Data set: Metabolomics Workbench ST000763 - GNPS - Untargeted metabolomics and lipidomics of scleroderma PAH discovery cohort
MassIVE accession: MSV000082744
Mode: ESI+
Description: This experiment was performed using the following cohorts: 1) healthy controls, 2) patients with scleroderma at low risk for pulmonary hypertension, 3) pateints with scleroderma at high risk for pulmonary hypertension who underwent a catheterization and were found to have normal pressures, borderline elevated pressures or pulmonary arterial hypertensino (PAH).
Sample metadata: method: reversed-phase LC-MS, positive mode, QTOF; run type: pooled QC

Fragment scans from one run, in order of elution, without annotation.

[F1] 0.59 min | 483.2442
69.0461, 26.3
117.0675, 1.0
119.0849, 10.6
135.0799, 3.4
281.1348, 1.6
284.1806, 1.2
397.2090, 1.2
402.3406, 1.1
412.3163, 1.1
415.2111, 25.8
423.2179, 4.1
425.1460, 2.1
430.2847, 1.1
430.3336, 2.0
447.3306, 1.1
448.3132, 2.8
448.3556, 1.0
465.3633, 1.8
466.1829, 3.6
466.3499, 1.1
483.2461, 100.0

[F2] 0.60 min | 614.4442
200.2365, 63.2
228.2670, 100.0
614.4438, 30.3

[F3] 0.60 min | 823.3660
409.1605, 22.5
437.1921, 100.0
823.3588, 38.3

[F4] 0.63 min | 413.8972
88.1153, 100.0
100.1109, 10.5
102.1319, 39.7
107.0866, 16.2
119.0820, 11.4
119.0909, 25.7
134.0670, 6.1
263.1311, 80.7
397.3042, 15.7

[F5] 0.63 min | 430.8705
105.0669, 3.4
119.0892, 10.8
127.0515, 4.1
133.0647, 100.0
134.0874, 4.2
135.0831, 4.7
147.0656, 3.2
151.0745, 6.8
177.1244, 3.7
263.1294, 4.6
279.1230, 15.5
297.1341, 86.8
395.2892, 21.9
396.1878, 10.7
413.1886, 3.3
413.2004, 4.5
413.2995, 7.3
413.3170, 3.7
414.1994, 19.9
415.2129, 7.8

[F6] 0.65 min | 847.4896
119.0851, 12.8
120.0885, 5.4
135.0802, 5.3
281.1378, 11.1
282.1411, 5.5
295.1170, 3.5
415.2091, 100.0
416.2136, 75.8
432.2357, 36.9
433.2404, 37.1

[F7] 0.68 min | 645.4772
228.2684, 8.5
229.2720, 10.7
230.2480, 100.0
231.2512, 59.8

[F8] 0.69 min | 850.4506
119.0857, 17.3
120.0892, 11.7
135.0803, 4.0
281.1382, 3.7
282.1400, 4.7
283.1443, 5.4
415.2110, 33.8
416.2133, 81.2
417.2177, 100.0
418.2188, 81.3
419.2220, 30.6
432.2361, 18.4
433.2410, 38.2
434.2457, 49.8
435.1685, 6.5
435.2468, 37.7
436.1703, 5.0
436.2499, 15.3
437.1913, 15.5
438.1944, 10.0
850.4528, 94.3

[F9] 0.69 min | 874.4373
119.0850, 14.9
281.1388, 4.7
415.2128, 74.8
432.2390, 34.3
443.2064, 100.0
459.1787, 5.7
459.2472, 3.1
460.1826, 4.0
460.2329, 87.3
460.2697, 40.4
874.4335, 45.7

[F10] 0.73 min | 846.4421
119.0857, 12.3
135.0807, 5.4
281.1388, 13.6
295.1187, 4.2
397.2017, 4.6
415.2103, 100.0
432.2371, 36.7
846.4398, 12.7

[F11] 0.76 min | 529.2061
143.1537, 4.7
376.1293, 1.3
409.1764, 10.3
416.2166, 1.7
457.1847, 2.0
467.2098, 2.3
469.1461, 2.4
469.1865, 1.4
473.1466, 42.9
501.2170, 1.5
511.2001, 2.7
529.2072, 100.0

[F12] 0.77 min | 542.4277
89.0628, 5.8
100.1109, 4.4
111.1192, 2.1
119.0822, 5.2
128.1204, 5.0
133.0846, 11.8
151.1008, 2.0
177.1144, 5.3
195.1220, 4.5
221.1365, 3.6
230.2451, 9.8
239.1497, 6.1
277.2100, 2.7
283.1738, 11.2
309.1919, 1.9
327.2003, 43.8
375.3166, 3.7
415.2134, 2.2
419.3406, 3.3
433.2201, 2.3
443.2029, 3.4
469.1095, 2.1
471.3381, 2.9
489.1298, 1.8
489.3467, 2.3
489.3710, 1.8
507.3409, 2.4
507.3858, 18.5
525.1753, 3.1
525.1875, 8.4
525.2300, 3.7
525.2564, 9.5
525.3297, 1.9
525.3671, 3.1
525.3978, 19.8
542.4278, 100.0

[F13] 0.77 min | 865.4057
437.1927, 17.3
451.1517, 13.1
451.2085, 100.0
453.1671, 32.3
865.4061, 45.4

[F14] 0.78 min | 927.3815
453.1587, 22.3
513.1794, 100.0
513.3475, 3.0
867.3584, 54.1
927.3796, 79.1

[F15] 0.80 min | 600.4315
119.0857, 6.9
133.0855, 1.2
135.0799, 2.4
177.1106, 0.8
186.1588, 0.8
186.2215, 25.0
230.2469, 1.2
231.2532, 1.2
281.1380, 2.8
371.2278, 2.9
389.3281, 1.4
415.2118, 20.0
415.2605, 1.5
583.4392, 2.5
600.4232, 100.0

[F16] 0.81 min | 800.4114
119.0854, 9.9
281.1395, 6.6
313.1212, 11.1
369.1824, 61.8
386.2091, 30.5
415.2115, 100.0
432.2386, 27.3
800.4168, 32.4

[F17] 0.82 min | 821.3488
407.1375, 6.7
407.1834, 68.3
437.1939, 100.0
453.1680, 67.1

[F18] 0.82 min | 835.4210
421.2195, 100.0
437.1930, 22.5
835.4212, 61.9

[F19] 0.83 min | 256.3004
57.0729, 5.3
58.0678, 2.3
60.0834, 10.5
71.0873, 2.7
85.1023, 1.4
256.2999, 100.0

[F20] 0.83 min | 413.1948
83.0496, 3.5
105.0689, 4.8
119.0842, 10.4
129.0559, 4.7
133.0648, 97.4
135.0788, 5.1
151.0779, 3.0
205.0744, 3.2
263.1249, 30.2
279.1231, 80.8
395.1889, 14.1
396.2768, 3.9
396.3144, 5.8
413.1956, 100.0

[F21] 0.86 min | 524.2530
331.1291, 12.9
377.0909, 5.6
387.1900, 8.8
395.1020, 20.2
433.1534, 8.4
451.1654, 100.0
507.2255, 7.4
524.2535, 15.3

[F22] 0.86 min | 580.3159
88.1132, 10.4
256.2987, 13.9
369.3055, 0.7
433.1548, 0.8
437.1942, 2.8
451.1737, 4.5
520.1829, 5.3
520.3163, 0.5
524.2578, 2.8
563.2607, 1.4
563.4299, 1.1
578.5048, 1.2
580.3188, 100.0

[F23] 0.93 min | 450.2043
119.0855, 34.8
135.0815, 4.8
299.1216, 3.6
394.0896, 10.7
404.3654, 4.2
415.2982, 3.8
432.3686, 5.5
432.8970, 4.4
433.1725, 100.0
450.2101, 16.1

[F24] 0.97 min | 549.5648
256.3000, 100.0
257.3035, 11.7
258.3067, 5.2
549.5686, 54.3

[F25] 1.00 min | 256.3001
57.0729, 5.4
58.0681, 2.8
60.0833, 8.6
71.0873, 3.5
85.1023, 1.9
256.2995, 100.0

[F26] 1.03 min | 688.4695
256.3001, 100.0
274.2741, 12.3
503.3041, 4.7

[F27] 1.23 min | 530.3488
88.0758, 2.1
88.1140, 44.8
111.1171, 1.6
155.1112, 1.8
161.1370, 2.3
179.1430, 2.9
189.1634, 1.5
245.2281, 3.0
249.1160, 1.4
263.2401, 3.7
281.2492, 32.8
299.2583, 9.0
317.2668, 16.7
389.2676, 9.7
415.2209, 1.4
455.2064, 2.2
470.1778, 1.9
471.1852, 1.5
471.2710, 1.9
477.3829, 2.4
477.4050, 3.6
479.1899, 3.0
495.4053, 6.3
512.3983, 1.6
513.2823, 3.5
513.3915, 3.4
513.4164, 6.8
513.4363, 1.4
530.3437, 100.0

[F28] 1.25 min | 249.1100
69.0398, 4.4
79.0563, 4.3
99.0446, 3.6
105.0709, 16.2
133.0663, 100.0
151.0767, 4.2
219.1225, 3.9
231.1034, 3.6
249.1137, 31.3

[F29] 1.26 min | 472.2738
119.0858, 35.5
133.0651, 5.6
263.1294, 4.7
315.1792, 3.6
377.3400, 5.1
391.3562, 9.4
395.3516, 14.6
401.3422, 6.6
419.3388, 4.1
419.3601, 7.8
437.3580, 3.1
455.2415, 100.0
455.3733, 25.2
472.2684, 26.1

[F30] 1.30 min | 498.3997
89.0611, 5.3
133.0867, 7.0
177.1134, 3.3
184.0734, 6.3
185.0769, 3.5
186.0815, 3.2
239.1462, 1.0
283.1732, 1.9
287.2587, 1.3
295.2297, 1.0
327.1996, 28.1
372.9670, 2.0
399.2471, 3.3
435.3748, 0.9
438.1898, 1.3
463.3776, 1.3
480.3192, 1.2
481.3707, 13.6
496.7916, 1.3
498.3968, 100.0

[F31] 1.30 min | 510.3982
88.1128, 4.1
177.1198, 3.7
184.0771, 5.9
211.2061, 7.8
221.1414, 8.9
279.2256, 4.6
283.1735, 5.0
293.2065, 7.1
293.2475, 3.9
319.2813, 3.7
327.2107, 3.3
341.2459, 5.1
343.2584, 5.0
347.2633, 3.4
351.2523, 6.0
357.2719, 6.1
359.2886, 5.2
365.2750, 3.5
373.2942, 3.5
391.3520, 3.6
393.2871, 4.6
405.3695, 3.7
415.3481, 9.4
429.3740, 8.6
433.3606, 5.7
439.3559, 32.2
451.1759, 3.4
457.3376, 7.4
457.3677, 48.6
469.1415, 4.0
475.3761, 71.1
492.3596, 3.1
493.2103, 4.1
493.3489, 4.6
493.3872, 88.0
510.4029, 100.0

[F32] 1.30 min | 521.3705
86.0980, 4.2
104.1085, 22.6
105.1113, 6.5
125.0000, 6.7
184.0736, 100.0
185.0768, 31.8
338.2780, 4.3
444.2592, 3.1
503.3323, 61.3
519.6838, 3.5

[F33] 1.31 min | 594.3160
86.0992, 0.9
88.1144, 0.7
104.1087, 3.7
119.0836, 2.3
123.0936, 0.8
146.9820, 3.5
184.0751, 1.3
256.3024, 8.7
281.1424, 0.7
411.2363, 1.9
411.2522, 1.1
411.2632, 4.5
475.2085, 0.9
478.2584, 1.8
489.2346, 2.5
521.3340, 1.9
521.3508, 0.6
526.3184, 1.3
534.2863, 2.6
535.2415, 15.7
558.2695, 1.3
559.4316, 1.0
576.4492, 1.4
577.2474, 1.9
577.2869, 1.9
594.3127, 100.0

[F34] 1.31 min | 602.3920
184.0739, 8.0
526.3321, 3.8
544.3398, 100.0
602.3918, 17.0

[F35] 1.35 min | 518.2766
88.1137, 13.3
146.9817, 26.0
313.2741, 44.8
459.2484, 100.0

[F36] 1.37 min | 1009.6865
104.1083, 2.5
459.2500, 2.7
483.2596, 8.2
484.2538, 5.4
518.3213, 28.9
519.3236, 16.3
520.3386, 39.0
521.3453, 28.8
542.3218, 81.4
543.3242, 84.0
559.2907, 4.5
566.3323, 3.4
567.3329, 4.9
607.3322, 2.7
1009.6843, 100.0

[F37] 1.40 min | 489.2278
59.0638, 24.2
105.0702, 4.0
119.0482, 1.6
119.0881, 1.6
209.1188, 1.4
267.1808, 2.5
273.1810, 1.3
293.0978, 0.7
301.2093, 0.8
321.2363, 0.8
360.1992, 0.8
369.1474, 1.0
375.1100, 1.1
401.2513, 0.9
416.2197, 4.9
418.3637, 1.6
431.1696, 2.8
471.3323, 1.9
471.3574, 0.8
472.2678, 4.7
472.3999, 1.1
489.2260, 100.0

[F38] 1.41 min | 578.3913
184.0731, 11.9
451.1641, 10.2
459.2498, 4.0
502.3354, 4.8
518.3254, 16.8
518.3610, 4.0
520.3397, 100.0
561.2772, 14.8
578.3881, 35.5

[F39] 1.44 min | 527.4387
59.0641, 18.7
97.0814, 0.7
100.1144, 1.0
104.1109, 3.1
113.0963, 0.8
147.0672, 1.2
163.1124, 1.3
184.0710, 1.9
219.1763, 10.2
242.9050, 1.6
317.1744, 1.4
347.2852, 1.9
386.2757, 2.0
425.2144, 3.9
455.1898, 2.7
456.3732, 2.2
467.1437, 2.7
468.2737, 4.4
469.1405, 4.4
471.1331, 1.1
491.3003, 1.1
502.3186, 0.6
509.2972, 2.3
509.3354, 1.1
510.3297, 10.3
510.3967, 2.3
518.3101, 2.6
525.7764, 0.6
527.4420, 100.0

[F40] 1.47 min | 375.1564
88.1123, 2.7
89.0623, 8.0
107.0902, 2.3
119.0836, 3.2
129.0915, 6.6
133.0645, 2.5
141.0729, 2.6
142.0779, 24.2
147.1159, 2.7
157.1002, 57.4
173.0563, 56.4
221.1356, 7.1
225.0876, 31.2
274.1657, 7.3
274.1788, 3.6
292.1261, 10.0
292.1673, 7.5
315.2859, 9.7
357.2561, 2.8
358.2038, 2.8
375.1548, 100.0
